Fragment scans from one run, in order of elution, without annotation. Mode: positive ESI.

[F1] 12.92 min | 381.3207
[381.319,999],
[336.255,473],
[291.198,472],
[234.132,417],
[279.193,313],
[292.200,101],
[126.103,99],
[280.202,88],
[236.143,85],
[235.140,76]

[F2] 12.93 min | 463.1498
[191.093,999],
[327.118,569],
[217.076,134],
[192.090,115],
[328.126,108],
[418.225,107],
[461.316,97],
[134.110,82],
[227.039,80],
[299.220,80]

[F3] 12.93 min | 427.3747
[427.379,999],
[425.314,84],
[253.159,60],
[335.225,54],
[335.059,50],
[305.135,49],
[95.058,46],
[371.194,44],
[123.130,43],
[373.234,41]

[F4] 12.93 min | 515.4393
[515.438,999],
[397.831,91],
[431.188,81],
[200.136,76],
[309.199,74],
[305.147,70],
[251.126,67],
[129.110,66],
[307.180,65],
[469.353,65]

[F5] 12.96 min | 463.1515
[191.095,999],
[327.121,662],
[463.150,210],
[328.077,99],
[328.104,99],
[194.040,97],
[202.139,74],
[326.163,70],
[405.253,68],
[287.156,66]

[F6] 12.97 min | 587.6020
[587.603,999],
[337.111,77],
[585.482,71],
[385.228,69],
[320.101,65],
[559.038,60],
[394.176,59],
[415.085,56],
[277.169,53],
[459.343,53]

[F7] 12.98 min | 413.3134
[350.118,999],
[233.108,869],
[301.175,620],
[277.179,541],
[245.122,523],
[335.191,509],
[265.164,490],
[343.131,490],
[355.313,490],
[272.096,481]

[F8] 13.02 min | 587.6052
[587.608,999],
[325.105,89],
[529.509,89],
[168.155,88],
[475.233,87],
[189.073,85],
[375.060,77],
[383.094,77],
[403.165,77],
[585.469,75]

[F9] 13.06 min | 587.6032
[587.602,999],
[311.152,84],
[585.348,76],
[529.461,72],
[393.142,71],
[331.174,67],
[289.154,67],
[139.060,65],
[380.166,63],
[135.128,62]

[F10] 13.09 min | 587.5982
[587.600,999],
[585.493,123],
[99.054,90],
[313.314,79],
[501.469,77],
[547.417,70],
[279.223,67],
[584.666,66],
[184.076,63],
[245.083,63]

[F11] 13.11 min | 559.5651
[559.567,999],
[328.133,40],
[183.120,36],
[279.002,34],
[331.246,34],
[235.040,34],
[270.976,34],
[155.088,33],
[149.028,33],
[227.112,33]

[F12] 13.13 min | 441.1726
[305.140,999],
[169.110,312],
[441.167,253],
[306.148,155],
[404.310,137],
[403.300,105],
[311.177,102],
[275.132,92],
[260.111,86],
[159.021,83]

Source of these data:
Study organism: Colostethus panamansis
MS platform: maXis
Extract: ethyl acetate
Setting: dorsal skin
Medium: R2A broth
Project: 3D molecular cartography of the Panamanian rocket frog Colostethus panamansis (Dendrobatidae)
